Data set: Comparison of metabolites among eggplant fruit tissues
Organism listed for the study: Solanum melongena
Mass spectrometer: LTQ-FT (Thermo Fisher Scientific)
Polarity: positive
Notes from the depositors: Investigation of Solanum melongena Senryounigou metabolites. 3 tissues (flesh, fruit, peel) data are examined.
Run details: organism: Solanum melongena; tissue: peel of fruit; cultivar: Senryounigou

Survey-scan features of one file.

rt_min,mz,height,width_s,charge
3.92,1120.821,3.8e2,22,-
3.92,436.331,3.4e2,28,-
3.92,550.829,3.3e2,66,-
3.97,436.343,1.2e3,22,-
3.97,249.206,1.1e3,48,-
3.97,188.017,4.7e2,88,-
4.02,379.039,1.4e3,76,-
4.02,392.288,7.6e2,29,-
4.02,378.010,3.2e2,45,-
4.07,608.775,5.2e2,54,-
4.07,551.331,4.1e2,111,-
4.12,405.197,8.1e2,73,-
4.12,755.064,4.9e2,26,-
4.12,379.045,3.0e2,39,-
4.12,236.180,2.7e2,35,-
4.19,810.984,3.9e2,61,-
4.19,379.028,3.5e2,136,-
4.24,1119.779,9.0e2,19,-
4.24,376.019,8.5e2,13,-
4.24,570.330,3.2e2,30,-
4.24,436.350,2.9e2,41,-
4.24,810.791,2.5e2,30,-
4.29,1102.539,5.3e2,208,-
4.29,188.017,4.7e2,42,-
4.29,1119.855,4.2e2,48,-
4.29,612.209,3.8e2,61,-
4.29,266.228,2.7e2,61,-
4.29,609.007,2.6e2,29,-
4.34,540.947,1.7e3,63,-
4.34,810.505,4.0e2,36,-
4.34,379.022,2.6e2,20,-
4.39,308.001,3.7e2,20,-
4.39,235.187,3.3e2,29,-
4.46,392.288,7.5e2,23,-
4.46,304.648,3.8e2,20,-
4.46,625.303,3.7e2,16,-
4.46,405.207,2.8e2,70,-
4.46,405.458,2.6e2,33,-
4.46,551.375,2.5e2,23,-
4.46,190.014,2.2e2,30,-
